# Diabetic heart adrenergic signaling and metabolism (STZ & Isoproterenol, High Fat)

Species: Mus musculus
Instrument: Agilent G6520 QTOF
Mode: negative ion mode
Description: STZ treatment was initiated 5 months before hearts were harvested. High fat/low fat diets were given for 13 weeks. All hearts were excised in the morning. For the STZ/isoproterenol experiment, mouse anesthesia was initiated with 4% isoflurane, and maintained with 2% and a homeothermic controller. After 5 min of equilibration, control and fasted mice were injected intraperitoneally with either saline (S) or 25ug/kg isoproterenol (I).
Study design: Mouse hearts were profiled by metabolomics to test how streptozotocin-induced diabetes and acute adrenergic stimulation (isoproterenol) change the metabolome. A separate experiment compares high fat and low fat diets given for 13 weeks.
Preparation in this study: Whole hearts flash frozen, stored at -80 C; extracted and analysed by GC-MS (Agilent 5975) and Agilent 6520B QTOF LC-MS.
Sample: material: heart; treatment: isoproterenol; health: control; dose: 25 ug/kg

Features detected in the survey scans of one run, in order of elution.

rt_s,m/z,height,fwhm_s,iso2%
429,759.486,1.7e3,54,-
429,823.532,1.6e3,60,-
429,856.527,9.1e2,12,-
429,801.500,8.4e2,13,-
429,200.117,8.3e2,18,-
430,725.456,8.4e2,28,-
431,642.529,1.1e3,26,-
431,783.527,8.3e2,30,-
431,122.959,7.8e2,35,-
432,292.058,1.3e3,81,-
432,309.257,1.3e3,26,-
432,248.959,8.4e2,27,-
433,442.112,1.1e3,10,-
433,328.219,1.1e3,32,-
433,657.549,9.8e2,122,-
433,680.586,8.4e2,31,-
433,325.018,8.2e2,29,-
434,749.474,1.9e3,9,-
434,309.206,1.9e3,65,-
434,240.009,8.8e2,25,-
435,641.244,1.1e3,29,-
436,181.058,2.6e3,49,-
436,907.501,1.7e3,37,-
437,677.220,2.5e3,26,53
438,356.202,2.5e3,17,-
439,443.110,1.7e3,91,-
439,778.532,1.4e3,87,-
439,171.091,8.4e2,22,-
440,329.233,1.5e3,7,-
440,220.107,1.4e3,8,-
440,196.065,1.0e3,7,-
440,183.088,8.2e2,14,-
441,139.975,2.8e3,38,-
441,657.251,1.1e3,22,-
441,658.547,1.0e3,49,-
441,724.474,8.5e2,27,-
443,711.910,9.6e2,87,-
444,329.228,1.5e3,75,-
444,847.577,9.5e2,25,-
445,202.037,1.5e3,49,-
445,442.116,1.2e3,40,-
445,157.111,8.8e2,46,-
446,620.572,1.4e3,191,-
447,805.496,1.7e3,7,-
448,130.049,3.4e3,16,-
448,196.064,1.0e3,29,-
449,239.956,8.7e2,12,-
450,280.221,2.6e3,60,-
450,154.937,1.4e3,103,-
450,769.500,1.0e3,9,-
450,930.501,9.8e2,13,-
451,597.277,4.0e3,22,-
451,617.248,1.1e3,23,-
452,854.519,1.5e3,4,-
452,745.497,1.1e3,23,-
453,211.066,1.5e3,6,-
453,479.154,1.1e3,142,-
453,512.246,9.6e2,19,-
453,177.029,8.2e2,12,-
453,757.524,8.1e2,27,-
454,597.503,1.5e3,55,-
454,309.261,1.0e3,16,-
454,827.523,8.8e2,33,-
454,157.076,8.5e2,43,-
456,599.208,2.2e3,51,-
457,305.232,9.1e2,11,-
458,846.566,1.3e3,21,-
458,374.155,1.0e3,18,-
458,657.552,9.9e2,34,-
459,854.517,1.5e3,18,-
459,407.141,1.2e3,23,-
460,483.095,2.6e3,44,-
461,253.203,1.2e3,69,-
461,830.519,1.1e3,45,-
461,374.160,9.3e2,16,-
462,441.112,3.2e3,93,-
462,596.500,3.1e3,55,-
462,165.043,1.6e3,17,-
462,880.501,1.5e3,13,-
462,821.497,1.2e3,8,-
462,909.513,1.1e3,49,-
462,829.519,1.1e3,83,-
463,769.483,1.4e3,13,-
463,227.187,1.0e3,37,-
464,805.464,2.6e3,35,-
464,777.529,2.6e3,121,-
464,797.502,1.9e3,43,-
464,808.473,1.0e3,23,-
464,853.557,9.0e2,23,-
465,329.233,1.3e3,14,-
465,856.529,9.3e2,23,-
466,571.264,3.1e3,17,-
466,134.051,1.4e3,13,-
466,738.476,1.2e3,45,-
466,832.522,1.0e3,33,-
467,910.520,8.8e2,41,-
467,391.266,8.3e2,33,-
468,769.477,1.5e3,24,-
468,258.907,1.0e3,52,-
468,135.998,8.8e2,13,-
469,172.947,2.0e3,140,-
469,806.475,1.4e3,21,-
469,173.090,1.2e3,5,-
469,120.032,1.2e3,20,-
470,721.469,1.6e3,47,-
470,846.548,9.5e2,23,-
471,658.548,9.4e2,40,-
471,407.134,9.3e2,5,-
472,149.050,3.5e3,13,-
472,752.520,1.7e3,79,-
473,172.087,2.2e3,13,-
473,442.114,1.3e3,40,-
473,806.488,1.1e3,17,-
473,479.154,8.9e2,29,-
473,786.473,8.4e2,17,-
474,668.545,9.1e2,30,-
474,642.533,8.8e2,48,-
475,670.557,8.5e2,87,-
475,791.515,8.0e2,51,-
476,227.189,1.3e3,24,-
476,309.260,9.8e2,40,-
476,248.960,9.1e2,36,-
476,132.064,8.6e2,14,-
477,829.496,9.1e2,23,-
478,886.508,9.9e2,47,-
478,289.045,8.4e2,25,-
480,171.092,1.0e3,26,-
480,407.139,9.2e2,27,-
480,539.121,8.0e2,15,-
481,515.265,1.9e3,15,-
481,122.959,1.1e3,22,-
482,282.236,1.6e3,45,-
482,147.039,1.5e3,9,-
482,289.042,1.1e3,26,-
482,854.549,1.0e3,17,-
483,830.499,1.1e3,13,-
483,539.113,1.1e3,18,-
483,828.536,1.0e3,9,-
483,203.092,8.9e2,23,-
483,831.478,8.0e2,32,-
484,820.512,1.1e3,16,-
485,635.182,1.2e3,85,-
485,146.017,9.5e2,83,-
486,331.249,1.2e3,37,-
487,867.541,1.2e3,33,-
487,277.201,9.9e2,47,-
487,657.546,9.5e2,26,-
487,691.948,8.0e2,38,-
488,256.222,1.7e3,68,-
489,285.090,2.2e3,26,-
489,116.954,1.1e3,52,-
490,183.951,3.3e3,17,-
490,830.480,1.4e3,24,-
490,909.513,8.9e2,18,-
491,330.946,1.3e3,14,-
492,657.552,8.4e2,19,-
493,328.946,2.1e3,17,-
493,475.938,1.3e3,12,-
494,881.534,1.6e3,35,-
494,227.187,1.1e3,20,-
495,895.552,3.8e3,45,-
495,711.950,1.3e3,8,-
495,873.503,9.7e2,38,-
495,390.155,8.3e2,8,-
496,564.973,4.0e3,15,-
496,237.078,3.1e3,57,-
496,180.025,1.8e3,11,-
496,580.945,1.6e3,14,-
496,562.493,1.2e3,30,-
496,401.929,9.1e2,14,-
497,184.085,1.8e3,16,-
497,913.501,1.0e3,11,-
497,127.000,1.0e3,7,-
497,816.992,9.1e2,19,-
497,1104.556,9.0e2,23,-
497,236.079,9.0e2,16,-
497,830.974,8.3e2,13,-
498,872.507,2.1e3,33,-
498,408.129,1.7e3,31,-
498,418.983,1.4e3,21,-
498,836.975,9.5e2,13,-
499,558.965,3.2e3,14,27
499,410.109,2.8e3,22,-
499,543.993,2.0e3,26,-
499,808.986,1.8e3,23,-
499,965.964,1.6e3,118,-
499,310.980,1.1e3,19,-
499,390.150,1.0e3,9,-
499,689.981,9.8e2,16,-
499,882.532,9.6e2,41,-
499,566.968,9.3e2,16,-
499,830.960,8.3e2,11,-
500,433.953,1.7e3,18,-
500,931.546,8.4e2,45,-
501,814.995,2.9e3,16,-
501,544.990,2.3e3,24,-
501,598.473,2.0e3,38,48
502,423.077,2.3e3,20,-
502,919.021,1.5e3,8,-
502,940.002,1.5e3,18,-
502,202.096,1.3e3,13,-
502,292.972,8.1e2,14,-
503,628.149,2.5e3,63,-
503,907.549,1.2e3,37,-
503,660.134,9.5e2,25,-
503,1121.979,9.4e2,82,-
503,941.997,7.9e2,10,-
504,832.530,8.3e2,8,-
505,536.984,3.6e3,50,30
505,787.006,2.1e3,45,-
505,192.047,1.2e3,11,-
505,273.988,9.3e2,13,-
506,860.504,3.6e3,77,-
507,341.070,1.0e3,13,-
508,875.525,1.6e3,36,-
508,204.054,1.4e3,14,-
508,789.004,1.0e3,44,-
510,918.546,9.4e2,51,-
512,661.995,8.0e2,45,-
514,912.018,1.6e3,44,-
514,917.541,1.4e3,52,-
514,397.001,9.9e2,24,-
516,960.571,1.5e3,49,-
516,914.012,9.0e2,34,-
516,936.567,8.5e2,17,-
517,376.016,3.1e3,37,-
517,1025.009,1.7e3,10,-
517,1147.567,8.1e2,29,-
519,999.887,1.7e3,10,-
519,514.261,1.2e3,18,-
519,172.087,9.0e2,13,-
520,1001.882,1.5e3,12,-
521,1002.073,2.3e3,31,-
521,628.037,1.5e3,30,-
521,1046.995,9.6e2,8,-
522,1135.077,3.4e3,32,-
522,1063.081,3.2e3,26,-
522,158.073,1.5e3,12,-
522,1074.072,1.1e3,35,-
522,1127.586,9.0e2,26,-
523,1127.084,3.2e3,28,-
523,128.020,2.4e3,9,-
523,252.007,1.3e3,16,-
523,1064.584,1.2e3,22,-
524,1189.090,2.9e3,23,-
524,1137.077,2.0e3,27,-
524,253.002,8.4e2,22,-
525,1082.577,2.2e3,50,-
525,1025.040,1.3e3,7,-
525,999.570,8.5e2,22,-
526,256.221,9.6e2,9,-
527,1124.588,4.2e3,25,64
527,1198.084,2.9e3,32,-
527,1003.070,1.7e3,27,-
527,1064.079,1.5e3,27,-
527,1190.077,1.4e3,19,-
527,130.076,8.3e2,16,-
528,1073.572,1.8e3,32,24
528,879.058,1.6e3,25,-
529,1136.077,3.5e3,31,-
529,1063.580,3.2e3,22,-
529,375.021,2.3e3,35,-
529,1083.576,1.8e3,46,-
529,1190.590,8.9e2,23,-
530,754.047,1.1e3,30,-
530,1000.584,8.6e2,11,-
530,273.992,8.0e2,19,-
531,1149.064,1.4e3,36,-
531,120.032,8.1e2,13,-
532,1135.579,2.3e3,31,56
532,1072.570,1.8e3,28,-
532,121.022,1.2e3,12,-
532,136.883,1.1e3,70,-
534,1022.057,4.1e3,39,-
534,180.024,1.1e3,18,-
534,1146.569,9.2e2,37,-
535,1084.574,1.2e3,42,-
536,461.186,1.0e3,13,-
537,887.490,2.4e3,62,-
537,410.113,9.0e2,16,-
538,899.042,2.8e3,42,-
538,921.024,9.7e2,18,-
538,288.964,9.0e2,34,-
539,775.028,2.5e3,43,-
540,913.507,1.5e3,56,-
540,1147.572,9.7e2,8,-
540,74.019,8.7e2,30,-
541,647.024,2.8e3,43,-
541,173.107,1.2e3,10,-
542,1168.051,4.0e3,19,54
542,525.006,1.2e3,47,-
542,265.033,1.2e3,17,-
542,934.001,1.1e3,13,-
542,922.025,8.7e2,16,-
542,875.530,8.4e2,13,-
543,808.986,1.7e3,23,-
544,176.029,4.1e3,13,-
544,205.999,2.9e3,35,-
544,1190.032,2.8e3,10,51
544,117.050,1.0e3,11,-
544,959.952,1.0e3,8,-
544,818.986,8.0e2,12,-
545,749.487,1.8e3,21,-
545,237.073,1.8e3,12,-
545,546.986,9.1e2,12,-
546,1086.999,4.0e3,10,38
546,310.981,2.2e3,13,-
546,457.973,1.5e3,10,-
546,256.223,1.3e3,87,-
546,775.509,1.3e3,28,-
546,830.968,1.3e3,12,-
546,691.971,1.1e3,15,-
546,914.523,8.4e2,15,-
547,558.967,2.6e3,16,-
547,292.973,1.8e3,19,-
547,145.980,1.4e3,19,-
547,188.083,1.2e3,9,-
547,1110.981,1.2e3,8,-
547,852.950,1.1e3,11,-
548,983.966,4.1e3,13,30
548,961.989,3.4e3,10,40
548,1108.981,2.4e3,8,-
548,1130.965,1.8e3,8,-
548,433.955,1.6e3,15,-
548,598.473,1.5e3,36,-
548,1104.559,1.4e3,19,39
548,727.942,1.4e3,13,-
548,572.459,1.0e3,29,-
549,580.948,2.4e3,12,30
549,376.950,1.4e3,13,-
549,286.089,1.0e3,23,-
550,1005.953,2.7e3,8,38
550,1152.944,1.4e3,8,-
550,273.991,1.4e3,16,-
550,158.072,1.2e3,14,-
550,179.013,9.8e2,5,-
550,1132.958,9.5e2,7,-
551,477.936,2.8e3,12,-
551,733.021,2.7e3,11,-
551,360.221,1.9e3,15,-
551,874.936,1.1e3,9,-
551,1063.915,8.5e2,7,-
552,769.923,2.3e3,9,-
552,790.976,1.7e3,11,-
552,624.930,1.6e3,11,-
552,771.923,1.4e3,7,-
552,916.914,1.3e3,9,-
552,880.018,1.1e3,8,-
552,872.525,1.1e3,8,-
552,285.082,1.0e3,5,-
552,682.881,8.3e2,8,-
552,329.232,8.1e2,10,-
553,622.932,3.6e3,10,-
553,643.985,3.4e3,12,55
553,461.018,2.4e3,17,-
553,468.061,1.9e3,15,-
553,754.074,1.7e3,13,-
553,937.973,1.6e3,29,-
553,180.018,1.4e3,9,-
553,535.893,1.0e3,12,-
553,263.011,9.1e2,6,-
553,636.106,8.1e2,8,-
554,461.089,2.0e3,14,-
554,909.490,1.1e3,15,-
554,629.065,1.1e3,15,-
554,336.008,9.7e2,12,-
554,615.057,8.0e2,15,-
555,354.017,1.6e3,9,-
555,533.897,1.6e3,12,-
555,308.017,1.4e3,22,-
555,701.942,1.3e3,15,-
555,833.085,1.3e3,14,-
555,227.188,1.2e3,30,-
555,608.074,1.2e3,12,-
555,379.025,1.0e3,22,-
555,884.504,9.0e2,13,-
555,526.016,8.1e2,16,-
555,518.974,8.0e2,15,-
556,607.082,3.9e3,15,-
556,554.951,2.0e3,15,-
556,386.905,1.7e3,14,-
556,656.549,1.3e3,88,-
556,812.029,1.3e3,14,-
556,285.085,1.1e3,31,-
556,869.985,1.0e3,12,-
556,871.981,8.9e2,9,-
556,636.171,8.5e2,9,-
556,1015.522,8.4e2,34,-
556,234.032,8.2e2,11,-
557,351.998,4.0e3,20,-
557,482.072,3.7e3,19,-
557,321.070,3.5e3,18,-
557,665.040,3.3e3,13,-
557,371.982,2.6e3,28,-
557,751.515,1.8e3,56,-
557,175.077,1.7e3,21,-
557,722.996,1.6e3,15,-
557,183.006,1.6e3,26,-
557,775.129,1.5e3,18,-
557,724.994,1.4e3,18,-
